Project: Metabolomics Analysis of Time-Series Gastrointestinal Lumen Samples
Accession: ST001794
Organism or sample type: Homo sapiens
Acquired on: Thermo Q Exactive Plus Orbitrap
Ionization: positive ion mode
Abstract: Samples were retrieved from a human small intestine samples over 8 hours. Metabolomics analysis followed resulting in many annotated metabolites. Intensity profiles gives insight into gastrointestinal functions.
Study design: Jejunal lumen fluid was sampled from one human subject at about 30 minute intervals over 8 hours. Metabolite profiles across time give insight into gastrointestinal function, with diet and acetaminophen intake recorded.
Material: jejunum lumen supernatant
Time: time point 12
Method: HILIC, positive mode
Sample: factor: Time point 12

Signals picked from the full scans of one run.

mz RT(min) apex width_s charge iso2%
151.097 5.76 3.5e5 36 - -
186.077 5.76 2.5e5 3 - -
196.098 5.76 6.4e5 5 - -
247.167 5.76 5.7e5 30 - -
596.381 5.76 5.5e5 2 1 -
486.284 5.76 4.9e5 5 1 -
590.355 5.76 4.4e5 3 1 -
298.187 5.76 3.4e5 4 - -
138.055 5.76 2.6e5 2 - -
253.129 5.76 2.6e5 4 - -
446.291 5.77 1.6e6 3 1 -
74.097 5.77 1.6e6 7 - -
531.312 5.77 1.4e6 2 1 -
154.087 5.77 8.4e5 4 1 -
508.340 5.77 7.7e5 4 - -
478.299 5.77 3.4e5 2 - -
593.294 5.77 3.4e5 3 - -
270.156 5.77 3.4e5 3 - -
428.281 5.77 2.9e5 3 1 -
462.323 5.78 2.4e6 3 1 -
742.466 5.78 9.8e5 2 1 -
120.081 5.78 7.1e5 2 - -
728.487 5.78 3.9e5 3 1 -
525.392 5.78 3.7e5 3 1 -
444.312 5.78 3.4e5 3 1 -
480.333 5.79 2.0e6 4 - -
352.188 5.79 2.6e5 1 - -
529.332 5.80 3.7e5 2 - -
627.388 5.80 1.5e6 3 1 7
534.320 5.80 5.6e5 2 1 -
613.386 5.80 4.4e5 2 1 -
572.272 5.80 3.3e5 2 - -
570.365 5.80 2.9e5 2 - -
482.326 5.81 2.5e6 2 - -
483.327 5.81 2.3e6 2 1 -
484.310 5.81 1.5e6 2 1 -
579.278 5.81 1.5e6 2 1 -
510.320 5.81 1.1e6 2 1 14
462.263 5.81 3.5e5 2 - -
488.280 5.81 2.7e5 6 1 -
461.229 5.81 2.7e5 2 - -
466.317 5.82 1.7e6 3 1 -
90.092 5.82 8.9e5 3 1 -
430.296 5.82 7.9e5 3 1 -
516.300 5.82 3.0e5 4 1 -
480.310 5.83 1.4e6 2 1 -
271.130 5.83 8.8e5 3 1 -
312.130 5.83 5.0e5 4 1 -
566.225 5.83 4.5e5 2 1 -
511.376 5.83 3.6e5 3 1 -
120.066 5.83 3.5e5 3 - -
77.039 5.83 1.6e6 6 - -
214.145 5.83 5.1e5 6 - -
165.103 5.83 5.0e5 3 - -
594.256 5.83 2.8e5 2 - -
702.420 5.84 9.6e5 3 1 9
546.255 5.84 5.3e5 3 1 -
533.346 5.84 3.9e5 2 1 -
528.319 5.85 7.7e5 3 1 -
60.064 5.85 4.8e5 36 - -
431.385 5.85 3.1e5 33 - -
130.098 5.86 7.2e5 2 - -
376.224 5.86 4.2e5 8 1 -
220.120 5.86 4.1e5 3 - -
839.264 5.86 4.0e5 4 - -
478.294 5.86 3.9e5 2 - -
208.097 5.86 3.6e5 4 - -
232.155 5.87 6.1e5 3 - -
628.315 5.87 5.1e5 2 1 -
462.268 5.87 2.5e5 3 - -
454.294 5.88 2.0e6 2 1 -
498.290 5.88 1.2e6 3 1 -
260.161 5.88 1.1e6 2 1 -
100.051 5.88 2.6e5 3 - -
480.279 5.88 7.2e5 3 1 -
177.055 5.88 4.7e5 25 1 -
591.369 5.89 1.1e6 3 1 9
112.087 5.89 3.7e5 3 - -
70.065 5.89 3.6e5 3 - -
442.235 5.90 3.3e5 3 - -
500.287 5.91 1.7e6 2 1 -
560.346 5.91 7.8e5 3 - -
561.359 5.91 7.6e5 3 1 -
214.150 5.91 6.2e5 6 - -
214.035 5.91 6.0e5 2 - -
612.446 5.91 5.2e5 3 1 -
180.102 5.91 5.1e5 3 - -
505.242 5.91 3.7e5 2 1 -
364.117 5.91 3.3e5 2 - -
137.142 5.91 3.2e5 3 - -
313.156 5.91 2.7e5 3 1 -
214.071 5.91 2.7e5 36 - -
83.061 5.92 2.6e6 7 - -
443.324 5.92 5.6e5 2 1 -
438.269 5.92 2.8e5 3 - -
110.060 5.92 1.7e6 6 - -
402.309 5.92 1.4e6 3 1 -
166.073 5.92 8.9e5 3 1 -
389.313 5.92 5.9e5 3 1 -
807.274 5.92 3.2e5 6 1 -
